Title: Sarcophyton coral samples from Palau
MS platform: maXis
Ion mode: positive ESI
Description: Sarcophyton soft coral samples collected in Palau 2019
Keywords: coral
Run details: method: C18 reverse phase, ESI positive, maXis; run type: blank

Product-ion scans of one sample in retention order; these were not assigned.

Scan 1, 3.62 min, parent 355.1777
m/z | rel_int
107.0524 | 54
109.0323 | 51
119.0542 | 103
121.0712 | 70
123.0512 | 57
126.0803 | 49
135.0535 | 52
137.0764 | 48
165.0660 | 49
171.0929 | 62
172.0964 | 73
177.0317 | 50
189.0701 | 63
201.1065 | 60
243.1192 | 49
341.1982 | 61
353.1606 | 64
355.1769 | 999

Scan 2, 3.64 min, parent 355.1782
m/z | rel_int
95.0527 | 32
102.0592 | 36
105.0367 | 51
121.0731 | 52
123.0866 | 46
145.0224 | 33
155.0591 | 30
157.0761 | 36
159.0912 | 34
161.0741 | 36
166.9821 | 32
189.1057 | 44
195.0886 | 33
197.0557 | 31
202.0824 | 57
332.9623 | 31
353.1627 | 55
355.1781 | 999

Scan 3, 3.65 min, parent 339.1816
m/z | rel_int
97.0319 | 312
105.0357 | 480
106.0416 | 321
107.0529 | 498
109.0387 | 321
123.0501 | 446
133.0722 | 999
135.0489 | 364
139.0792 | 342
145.0725 | 348
147.0891 | 464
149.0720 | 470
151.0840 | 434
159.0912 | 877
163.0877 | 315
173.1090 | 461
175.1299 | 302
282.0561 | 360

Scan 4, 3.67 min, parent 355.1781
m/z | rel_int
90.9432 | 36
119.0557 | 36
121.0742 | 25
130.9735 | 29
146.0773 | 27
159.0906 | 35
187.0871 | 23
195.0574 | 29
233.0586 | 25
249.0613 | 40
250.9569 | 29
271.0636 | 24
281.0581 | 24
297.0969 | 26
299.1628 | 36
339.1834 | 33
353.1599 | 36
355.1768 | 999

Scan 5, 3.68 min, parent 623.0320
m/z | rel_int
289.9297 | 51
331.9428 | 93
351.9504 | 60
353.9431 | 47
393.9625 | 130
413.9698 | 111
415.9638 | 84
455.9839 | 138
457.9786 | 45
475.9885 | 153
477.9858 | 266
540.0038 | 783
541.0069 | 90
558.0157 | 231
623.0327 | 999

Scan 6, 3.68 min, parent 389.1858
m/z | rel_int
93.0355 | 123
159.0529 | 87
185.1157 | 96
188.0231 | 88
205.1119 | 125
261.0942 | 999
262.0995 | 90
313.1660 | 783
314.1677 | 120
328.2133 | 132
329.1559 | 118
355.1788 | 329
357.1578 | 910
358.1635 | 239
371.1802 | 86
387.1676 | 126
387.2094 | 149
389.1880 | 537

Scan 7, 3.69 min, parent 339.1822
m/z | rel_int
81.0338 | 42
107.0547 | 41
119.0553 | 105
123.0873 | 66
131.0551 | 50
133.0711 | 46
159.0924 | 42
183.1510 | 74
240.2143 | 999
339.1812 | 91

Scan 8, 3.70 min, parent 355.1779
m/z | rel_int
91.0185 | 26
93.0363 | 40
107.0524 | 50
121.0721 | 24
131.0564 | 39
133.0732 | 48
143.0567 | 29
155.0617 | 23
159.0886 | 24
163.0474 | 34
169.0820 | 27
175.0895 | 27
245.0977 | 26
257.1357 | 27
311.1484 | 222
325.1644 | 76
353.1635 | 47
355.1772 | 999

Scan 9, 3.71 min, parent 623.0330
m/z | rel_int
289.9309 | 40
331.9428 | 92
351.9494 | 70
353.9462 | 36
393.9619 | 179
413.9677 | 121
415.9655 | 110
455.9819 | 165
457.9763 | 54
475.9892 | 168
477.9850 | 307
478.9865 | 51
540.0032 | 816
541.0046 | 100
558.0149 | 221
623.0311 | 999

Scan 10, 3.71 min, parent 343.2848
m/z | rel_int
183.1508 | 66
240.2144 | 999
241.2177 | 187
341.1985 | 161

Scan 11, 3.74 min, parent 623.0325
m/z | rel_int
289.9287 | 51
331.9413 | 75
351.9491 | 58
373.9551 | 36
393.9637 | 157
413.9707 | 112
415.9647 | 108
455.9837 | 150
457.9812 | 43
475.9880 | 174
477.9840 | 339
540.0026 | 791
541.0045 | 95
558.0139 | 267
559.0164 | 42
623.0317 | 999

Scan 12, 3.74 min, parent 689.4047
m/z | rel_int
311.1537 | 84
339.1817 | 93
341.1977 | 160
343.2114 | 91
353.1617 | 203
355.1766 | 999
356.1855 | 243
357.1928 | 904
358.1976 | 245
359.2096 | 297
360.2184 | 72
361.2273 | 77
369.1962 | 76
370.1604 | 71
371.1738 | 275
371.2111 | 226
372.2133 | 64
373.1888 | 385

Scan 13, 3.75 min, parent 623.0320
m/z | rel_int
269.9213 | 39
289.9278 | 61
291.9231 | 40
331.9423 | 118
333.9386 | 41
351.9499 | 47
393.9623 | 186
395.9563 | 37
413.9698 | 124
415.9639 | 133
455.9816 | 170
457.9793 | 49
475.9878 | 172
477.9850 | 325
540.0036 | 793
541.0068 | 97
558.0154 | 254
623.0317 | 999

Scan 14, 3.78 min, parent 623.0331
m/z | rel_int
287.9333 | 39
289.9290 | 57
291.9262 | 45
331.9420 | 95
351.9496 | 54
353.9460 | 48
393.9626 | 170
413.9680 | 118
415.9629 | 104
455.9826 | 178
457.9786 | 50
475.9901 | 170
477.9852 | 330
540.0032 | 871
541.0065 | 90
558.0157 | 285
623.0312 | 999

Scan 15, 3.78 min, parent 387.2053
m/z | rel_int
105.0376 | 43
109.0337 | 47
109.0700 | 52
121.0719 | 57
124.9906 | 75
175.0524 | 37
188.0232 | 88
227.0863 | 60
281.1379 | 36
285.1680 | 127
325.1310 | 45
326.1371 | 38
327.1856 | 60
329.1641 | 41
355.1806 | 101
369.1602 | 43
385.1864 | 83
387.2059 | 999

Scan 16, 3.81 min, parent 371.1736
m/z | rel_int
188.0218 | 135
311.1466 | 102
313.1257 | 50
325.1294 | 999
326.1326 | 176
339.1477 | 277
353.1597 | 63
355.1768 | 53
369.1584 | 59
371.1711 | 186

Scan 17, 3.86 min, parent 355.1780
m/z | rel_int
91.0204 | 24
93.0352 | 32
119.0549 | 24
129.0415 | 43
131.0575 | 50
133.0705 | 24
137.0693 | 30
157.0701 | 26
159.0897 | 50
163.0864 | 37
175.0883 | 25
177.0627 | 24
179.0499 | 24
199.1477 | 53
256.2122 | 32
311.1483 | 35
353.1625 | 42
355.1772 | 999

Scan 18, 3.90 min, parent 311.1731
m/z | rel_int
105.0370 | 113
107.0541 | 68
111.0132 | 128
121.0698 | 71
131.0559 | 69
145.0736 | 68
149.0679 | 66
153.0277 | 159
159.0544 | 67
163.0512 | 90
177.0712 | 77
181.0286 | 87
181.1013 | 65
191.0840 | 148
209.0969 | 999
210.1003 | 153
211.1291 | 71
237.0957 | 195

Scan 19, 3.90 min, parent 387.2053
m/z | rel_int
124.9918 | 180
285.1682 | 739
286.1730 | 66
325.1285 | 40
385.1886 | 54
387.2055 | 999

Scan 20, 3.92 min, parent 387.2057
m/z | rel_int
124.9916 | 215
285.1684 | 818
286.1726 | 109
385.1911 | 51
387.2059 | 999

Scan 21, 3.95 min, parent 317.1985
m/z | rel_int
93.0349 | 479
105.0375 | 617
107.0532 | 642
119.0545 | 792
121.0706 | 442
131.0560 | 435
133.0722 | 999
135.0525 | 442
145.0737 | 591
147.0897 | 483
149.0692 | 646
157.0768 | 424
159.0902 | 475
161.0699 | 648
169.0766 | 508
171.0937 | 623
175.0887 | 437
185.1086 | 417

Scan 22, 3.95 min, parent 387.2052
m/z | rel_int
107.0531 | 70
109.0677 | 62
124.9887 | 76
131.0559 | 80
135.0831 | 60
143.0603 | 72
147.0900 | 62
155.0087 | 62
205.1120 | 61
267.1509 | 63
285.1689 | 313
286.1698 | 70
343.1904 | 82
353.1640 | 71
355.1434 | 77
385.1914 | 120
385.2227 | 76
387.2048 | 999

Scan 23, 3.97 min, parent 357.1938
m/z | rel_int
90.9404 | 68
105.0368 | 48
121.0730 | 48
131.0553 | 82
133.0714 | 50
136.9015 | 49
143.0549 | 46
145.0697 | 45
157.0788 | 49
159.0907 | 94
161.0735 | 52
173.1129 | 45
222.1238 | 66
247.1140 | 61
341.1944 | 58
355.1770 | 562
355.2161 | 91
357.1932 | 999

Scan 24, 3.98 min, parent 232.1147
m/z | rel_int
160.0510 | 179
175.0760 | 184
176.0816 | 46
188.0484 | 999
189.0545 | 104
203.0732 | 378
204.0815 | 143
232.1139 | 42

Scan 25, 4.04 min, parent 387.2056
m/z | rel_int
84.9246 | 65
124.9910 | 334
133.0735 | 69
148.9858 | 57
165.0672 | 64
185.0249 | 69
199.0171 | 59
216.1057 | 75
233.1733 | 89
285.1671 | 693
315.1742 | 73
330.9073 | 68
343.1802 | 176
345.1628 | 56
381.1880 | 65
385.1564 | 68
385.1886 | 282
387.2075 | 999

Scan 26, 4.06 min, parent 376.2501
m/z | rel_int
125.0408 | 15
126.0258 | 15
208.1241 | 35
209.1083 | 162
210.1088 | 14
218.1094 | 57
219.0955 | 22
274.1765 | 14
275.1606 | 96
276.1636 | 12
292.1883 | 238
293.1731 | 137
294.1773 | 23
302.1737 | 295
303.1746 | 47
358.2402 | 26
376.2499 | 999

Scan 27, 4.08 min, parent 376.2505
m/z | rel_int
125.0412 | 24
126.0253 | 20
208.1245 | 43
209.1081 | 176
210.1099 | 22
218.1094 | 70
219.0942 | 21
274.1758 | 13
275.1605 | 106
276.1637 | 17
292.1881 | 250
293.1733 | 155
294.1763 | 23
302.1730 | 304
303.1765 | 49
358.2393 | 31
376.2504 | 999

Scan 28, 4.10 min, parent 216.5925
m/z | rel_int
105.0367 | 557
107.0544 | 389
116.9545 | 461
118.9695 | 322
118.9881 | 365
133.0733 | 389
145.0706 | 394
148.9870 | 360
158.0217 | 394
163.0432 | 643
171.0915 | 360
174.0580 | 418
183.0610 | 759
188.0731 | 423
192.0649 | 380
194.0510 | 408
197.0295 | 336
209.0797 | 999

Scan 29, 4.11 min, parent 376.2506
m/z | rel_int
125.0412 | 33
126.0235 | 21
208.1253 | 45
209.1082 | 187
210.1073 | 21
218.1093 | 98
219.0949 | 32
274.1772 | 25
275.1607 | 113
276.1597 | 17
292.1882 | 294
293.1736 | 140
294.1744 | 32
302.1745 | 359
303.1771 | 59
358.2379 | 19
374.2259 | 24
376.2500 | 999

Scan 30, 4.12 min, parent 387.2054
m/z | rel_int
124.9920 | 93
125.9945 | 12
163.0470 | 12
219.0889 | 11
285.1676 | 275
286.1674 | 42
327.1805 | 26
385.1886 | 54
387.2062 | 999

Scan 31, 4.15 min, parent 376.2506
m/z | rel_int
105.0365 | 32
121.0707 | 37
157.0731 | 32
161.0714 | 38
171.0909 | 33
185.1087 | 34
208.1229 | 33
209.1089 | 229
210.1094 | 43
218.1088 | 77
275.1621 | 107
292.1885 | 278
293.1761 | 147
302.1734 | 342
303.1775 | 75
358.2362 | 35
374.2281 | 57
376.2500 | 999

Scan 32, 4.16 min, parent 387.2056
m/z | rel_int
119.0532 | 12
124.9905 | 36
143.0917 | 22
207.0830 | 8
217.0635 | 31
237.1485 | 8
259.1142 | 14
285.1678 | 174
285.2138 | 12
286.1732 | 25
329.1595 | 9
345.1513 | 15
346.1632 | 27
355.1787 | 12
370.2105 | 9
371.1738 | 14
385.1901 | 39
387.2056 | 999

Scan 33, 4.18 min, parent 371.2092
m/z | rel_int
107.0535 | 50
109.0340 | 52
133.0332 | 50
133.0719 | 60
158.0817 | 53
173.1066 | 60
183.0054 | 43
185.0245 | 50
203.0625 | 62
205.0721 | 53
211.0764 | 46
247.9234 | 68
311.1480 | 49
353.9470 | 53
355.2125 | 44
369.1526 | 86
369.1956 | 55
371.2105 | 999

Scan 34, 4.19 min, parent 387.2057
m/z | rel_int
124.9913 | 17
126.0633 | 14
143.0904 | 216
144.0944 | 22
233.1344 | 20
277.1624 | 10
285.1682 | 47
285.2135 | 48
286.1731 | 9
286.2207 | 13
385.1872 | 30
387.2049 | 999

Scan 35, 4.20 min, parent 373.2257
m/z | rel_int
95.0532 | 27
130.9733 | 32
143.0629 | 29
163.0861 | 27
187.0058 | 27
199.0932 | 29
209.1089 | 76
217.0985 | 26
218.1080 | 26
247.9120 | 29
292.1874 | 52
302.1716 | 65
339.1503 | 35
355.1785 | 36
355.2103 | 39
355.9466 | 27
371.2076 | 346
373.2255 | 999

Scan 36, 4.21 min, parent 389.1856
m/z | rel_int
93.0343 | 16
131.0567 | 10
143.0888 | 13
165.0637 | 31
173.1074 | 11
181.0956 | 14
195.0766 | 11
217.0652 | 10
259.1130 | 11
285.1692 | 23
327.1753 | 11
371.1797 | 20
387.2062 | 241
389.1853 | 999

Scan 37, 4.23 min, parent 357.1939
m/z | rel_int
91.0191 | 54
121.0711 | 77
130.9715 | 88
133.0747 | 57
137.0692 | 51
156.0097 | 80
157.0776 | 59
158.9712 | 61
159.0951 | 51
169.0780 | 94
171.0960 | 60
217.0290 | 65
231.1182 | 57
247.1151 | 67
285.1697 | 59
304.1620 | 53
355.1765 | 583
357.1948 | 999

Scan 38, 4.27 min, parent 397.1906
m/z | rel_int
93.0340 | 32
337.1671 | 582
338.1685 | 116
339.1790 | 79
341.1934 | 33
355.1772 | 153
356.1805 | 40
357.1940 | 32
395.2296 | 25
397.1903 | 999

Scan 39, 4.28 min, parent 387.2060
m/z | rel_int
121.0726 | 43
143.0889 | 33
157.0734 | 35
165.0629 | 32
173.1083 | 63
177.1024 | 61
205.1035 | 51
206.1062 | 59
231.1162 | 35
265.1265 | 50
277.1695 | 41
285.1728 | 60
285.2072 | 36
313.1670 | 53
341.1604 | 49
385.1909 | 102
385.2258 | 58
387.2049 | 999

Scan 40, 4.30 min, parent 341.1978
m/z | rel_int
123.0884 | 15
157.0754 | 11
159.0899 | 11
171.0900 | 24
173.0761 | 11
185.1111 | 17
195.0742 | 11
211.0377 | 15
323.1848 | 12
325.2057 | 18
339.1826 | 37
341.1980 | 999

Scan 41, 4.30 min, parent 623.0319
m/z | rel_int
289.9292 | 45
331.9438 | 94
351.9498 | 85
353.9447 | 36
373.9530 | 39
393.9629 | 165
413.9710 | 107
415.9651 | 133
455.9792 | 157
457.9758 | 44
475.9887 | 225
477.9851 | 302
478.9817 | 48
540.0042 | 860
541.0043 | 94
558.0139 | 293
623.0321 | 999

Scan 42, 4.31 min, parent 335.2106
m/z | rel_int
91.0199 | 204
93.0355 | 178
105.0369 | 175
107.0528 | 169
119.0553 | 218
121.0711 | 318
131.0579 | 187
133.0725 | 190
135.0524 | 424
143.0578 | 167
145.0740 | 261
147.0891 | 160
149.0693 | 545
159.0905 | 308
161.0701 | 221
163.0871 | 999
175.0878 | 150
206.1099 | 157

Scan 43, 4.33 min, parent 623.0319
m/z | rel_int
289.9292 | 45
331.9432 | 86
351.9507 | 56
393.9622 | 165
413.9695 | 117
415.9664 | 108
455.9815 | 136
457.9772 | 53
475.9895 | 176
477.9842 | 295
540.0026 | 838
541.0049 | 77
558.0157 | 268
623.0316 | 999

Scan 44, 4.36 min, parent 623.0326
m/z | rel_int
289.9301 | 53
331.9422 | 77
351.9500 | 81
393.9615 | 185
413.9686 | 108
415.9659 | 85
455.9816 | 147
457.9767 | 39
475.9893 | 136
477.9842 | 258
540.0027 | 797
541.0062 | 103
558.0153 | 239
623.0314 | 999

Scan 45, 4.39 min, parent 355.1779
m/z | rel_int
93.0355 | 37
96.0563 | 35
134.0760 | 41
145.0229 | 45
159.0383 | 49
159.0927 | 45
173.0744 | 38
179.1196 | 35
181.0302 | 40
202.1119 | 37
205.1029 | 44
215.1264 | 40
241.0629 | 50
287.1051 | 38
295.1051 | 39
299.1454 | 34
353.1638 | 75
355.1787 | 999

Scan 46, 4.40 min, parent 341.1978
m/z | rel_int
82.9778 | 12
91.0204 | 31
105.0368 | 20
107.0541 | 18
119.0551 | 18
130.9732 | 19
133.0339 | 15
149.0664 | 16
171.0927 | 15
195.0928 | 15
215.1199 | 15
223.0940 | 12
227.1617 | 13
235.0970 | 14
246.9694 | 12
298.8918 | 12
339.1806 | 53
341.1974 | 999

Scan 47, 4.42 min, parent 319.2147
m/z | rel_int
91.0194 | 507
93.0357 | 544
105.0372 | 999
107.0536 | 769
119.0551 | 904
121.0705 | 602
131.0569 | 592
133.0724 | 778
145.0746 | 840
147.0903 | 718
149.0700 | 454
157.0748 | 714
159.0901 | 523
161.0708 | 907
171.0920 | 426
173.1091 | 488
175.0878 | 556
179.0831 | 500

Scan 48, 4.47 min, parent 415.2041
m/z | rel_int
91.0192 | 41
107.0536 | 97
119.0549 | 999
120.0583 | 111
133.0368 | 42
135.0519 | 138
412.2500 | 71

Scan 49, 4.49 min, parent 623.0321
m/z | rel_int
289.9282 | 46
331.9428 | 78
351.9497 | 45
393.9616 | 154
413.9684 | 96
415.9629 | 92
455.9819 | 120
457.9785 | 39
475.9899 | 142
477.9851 | 315
540.0038 | 753
541.0086 | 72
558.0162 | 245
623.0315 | 999

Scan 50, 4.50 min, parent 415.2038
m/z | rel_int
107.0543 | 72
119.0548 | 999
120.0579 | 106
135.0521 | 118
371.2098 | 268
372.2112 | 100

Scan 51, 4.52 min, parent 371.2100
m/z | rel_int
268.2481 | 999
269.2506 | 173
369.1923 | 81
371.2099 | 452

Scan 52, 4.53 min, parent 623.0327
m/z | rel_int
289.9297 | 51
331.9430 | 104
351.9502 | 69
353.9456 | 40
393.9618 | 176
413.9699 | 93
415.9649 | 113
455.9814 | 163
457.9761 | 40
475.9901 | 163
477.9851 | 303
540.0031 | 790
541.0094 | 81
558.0152 | 278
623.0314 | 999

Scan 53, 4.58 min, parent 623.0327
m/z | rel_int
289.9286 | 46
331.9423 | 91
351.9502 | 81
393.9634 | 176
395.9607 | 42
413.9703 | 90
415.9648 | 99
455.9814 | 172
457.9802 | 42
475.9882 | 186
477.9842 | 310
540.0032 | 806
541.0046 | 87
558.0155 | 266
623.0324 | 999

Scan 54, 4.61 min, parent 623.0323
m/z | rel_int
287.9345 | 39
289.9276 | 44
331.9424 | 82
333.9360 | 37
351.9503 | 46
393.9616 | 168
395.9594 | 39
413.9702 | 97
415.9662 | 100
455.9831 | 156
457.9789 | 50
475.9900 | 152
477.9853 | 348
540.0040 | 796
541.0084 | 88
558.0143 | 246
623.0316 | 999

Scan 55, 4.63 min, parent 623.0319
m/z | rel_int
331.9429 | 88
351.9510 | 56
393.9626 | 142
413.9704 | 109
415.9664 | 97
455.9826 | 157
475.9904 | 168
477.9860 | 301
540.0038 | 786
541.0071 | 118
558.0147 | 248
623.0318 | 999

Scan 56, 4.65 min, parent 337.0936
m/z | rel_int
95.0507 | 27
105.0015 | 92
119.0573 | 32
131.0583 | 30
133.0364 | 141
143.0568 | 33
145.0749 | 46
147.0903 | 31
149.0322 | 44
156.0675 | 37
159.0895 | 43
160.9667 | 55
171.0953 | 50
178.9809 | 52
196.9901 | 70
215.0048 | 70
331.1792 | 34
337.0927 | 999

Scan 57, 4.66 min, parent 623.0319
m/z | rel_int
289.9305 | 60
331.9436 | 65
351.9514 | 64
373.9557 | 50
393.9632 | 185
413.9695 | 121
415.9655 | 118
455.9826 | 210
457.9791 | 42
475.9892 | 202
477.9845 | 338
540.0043 | 849
541.0069 | 90
558.0140 | 290
623.0323 | 999

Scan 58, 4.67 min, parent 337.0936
m/z | rel_int
93.0339 | 132
95.0151 | 91
105.0386 | 148
109.0706 | 132
119.0562 | 130
121.0708 | 115
123.0872 | 113
133.0349 | 161
133.0734 | 122
145.0737 | 176
147.0927 | 88
149.0663 | 109
159.0893 | 123
161.1065 | 93
171.0924 | 96
183.0929 | 89
335.2134 | 117
337.0944 | 999

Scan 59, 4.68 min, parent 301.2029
m/z | rel_int
81.0328 | 488
93.0368 | 550
95.0520 | 426
105.0369 | 542
107.0531 | 724
119.0552 | 758
121.0713 | 590
131.0582 | 447
135.0877 | 487
145.0737 | 857
147.0906 | 534
157.0747 | 480
159.0909 | 999
161.0708 | 395
163.0869 | 401
165.0684 | 434
171.0927 | 554
185.1120 | 556

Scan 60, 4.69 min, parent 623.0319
m/z | rel_int
289.9269 | 41
331.9427 | 91
351.9482 | 49
393.9616 | 177
413.9722 | 97
415.9635 | 102
455.9842 | 146
457.9800 | 51
475.9884 | 172
477.9861 | 259
540.0047 | 827
541.0079 | 79
558.0145 | 269
623.0324 | 999

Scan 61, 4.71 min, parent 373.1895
m/z | rel_int
58.9206 | 51
91.0204 | 29
97.0308 | 30
105.0018 | 51
105.0358 | 28
107.0526 | 25
115.0244 | 27
131.0576 | 24
133.0709 | 30
143.0591 | 23
149.0327 | 112
167.9851 | 25
185.1074 | 31
188.8969 | 27
211.1225 | 25
242.9162 | 27
371.2121 | 64
373.1891 | 999

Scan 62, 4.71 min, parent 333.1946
m/z | rel_int
93.0360 | 105
105.0367 | 178
107.0529 | 170
109.0686 | 159
133.0728 | 120
135.0511 | 124
137.0671 | 205
145.0741 | 146
149.0692 | 246
161.0709 | 117
165.0665 | 999
171.0929 | 113
175.0878 | 98
177.0682 | 141
179.0838 | 103
185.1089 | 105
190.0730 | 96
203.0862 | 467

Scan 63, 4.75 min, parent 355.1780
m/z | rel_int
84.9256 | 86
107.0546 | 61
133.0351 | 82
136.0786 | 55
149.0281 | 55
149.0726 | 56
157.0770 | 87
159.0061 | 56
182.0944 | 88
187.0635 | 58
187.1279 | 54
229.0503 | 62
230.1244 | 69
250.9581 | 56
262.9569 | 55
355.1789 | 999

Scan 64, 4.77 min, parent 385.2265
m/z | rel_int
79.0172 | 156
91.0189 | 92
105.0375 | 116
107.0528 | 717
119.0539 | 296
131.0581 | 108
133.0731 | 183
145.0740 | 196
147.0897 | 112
157.0771 | 90
159.0904 | 266
161.1084 | 105
169.0760 | 80
171.0922 | 150
173.1090 | 147
211.1268 | 93
325.2021 | 999
326.2041 | 145

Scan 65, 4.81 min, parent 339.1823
m/z | rel_int
81.0325 | 20
84.9234 | 24
107.0545 | 41
109.0666 | 19
119.0532 | 32
121.0720 | 30
130.9742 | 18
133.0705 | 20
139.0848 | 20
159.0927 | 42
160.9605 | 22
169.0777 | 20
183.0966 | 20
189.0815 | 40
313.1813 | 18
329.1620 | 24
337.1634 | 25
339.1827 | 999

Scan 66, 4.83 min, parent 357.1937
m/z | rel_int
81.0330 | 504
107.0538 | 535
143.0591 | 612
157.0738 | 532
159.0923 | 601
171.0913 | 495
183.0970 | 509
205.0340 | 609
223.0441 | 953
241.0557 | 592
259.0685 | 939
275.0779 | 452
293.0890 | 487
311.1620 | 905
327.1512 | 458
329.1680 | 620
355.1797 | 976
357.1963 | 999

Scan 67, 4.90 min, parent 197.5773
m/z | rel_int
91.0199 | 79
93.0359 | 77
105.0384 | 83
129.0383 | 76
138.0460 | 65
141.0419 | 49
147.0516 | 140
148.0377 | 103
155.0595 | 60
156.0547 | 234
157.0443 | 195
161.0735 | 47
163.0423 | 45
165.0613 | 999
168.0544 | 105
177.0647 | 186
186.0684 | 82

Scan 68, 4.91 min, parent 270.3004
m/z | rel_int
102.0943 | 24
107.0530 | 13
145.0749 | 19
184.1845 | 50
186.1993 | 297
187.2029 | 42
270.3002 | 999

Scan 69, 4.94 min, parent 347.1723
m/z | rel_int
79.0161 | 19
95.0517 | 33
105.0357 | 30
131.0574 | 27
135.0538 | 28
137.0693 | 21
143.0591 | 24
145.0704 | 23
149.0701 | 35
157.0770 | 39
159.0899 | 31
167.0900 | 18
171.0913 | 37
175.0457 | 25
217.1050 | 20
291.1056 | 122
345.1869 | 19
347.1727 | 999

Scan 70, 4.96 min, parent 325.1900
m/z | rel_int
81.0366 | 42
105.0366 | 46
109.0691 | 47
111.0128 | 44
119.0590 | 43
126.0292 | 45
145.0762 | 42
153.0250 | 86
157.0745 | 45
163.0882 | 83
191.0858 | 71
209.0963 | 999
210.1035 | 59
219.0831 | 65
226.8891 | 46
237.0924 | 197
263.0981 | 42
323.1476 | 147

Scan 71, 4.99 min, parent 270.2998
m/z | rel_int
105.0370 | 21
109.0671 | 28
133.0753 | 19
136.0329 | 12
142.0482 | 18
143.0562 | 25
145.0743 | 17
147.0904 | 18
156.1482 | 33
158.0862 | 13
158.1651 | 218
158.9019 | 12
159.1683 | 26
171.0966 | 18
184.0982 | 13
186.1988 | 248
187.2021 | 13
270.2996 | 999

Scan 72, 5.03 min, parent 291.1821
m/z | rel_int
233.1360 | 243
249.1677 | 999
250.1704 | 144

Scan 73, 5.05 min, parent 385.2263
m/z | rel_int
81.0357 | 54
105.0380 | 107
107.0517 | 85
109.0339 | 54
119.0549 | 74
131.0576 | 63
133.0716 | 68
143.0558 | 73
147.0906 | 114
171.0896 | 51
173.1068 | 68
177.1056 | 49
182.0861 | 47
325.1631 | 63
325.1993 | 298
359.1710 | 64
383.2125 | 174
385.2262 | 999

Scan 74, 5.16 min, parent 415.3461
m/z | rel_int
70.0262 | 194
87.0555 | 41
97.0419 | 58
115.0553 | 999
116.0395 | 384
133.0364 | 97
133.0679 | 75
141.0387 | 71
158.0557 | 43
361.3089 | 67
379.3216 | 133
380.3065 | 93
397.3342 | 67
398.3177 | 75
415.3423 | 52
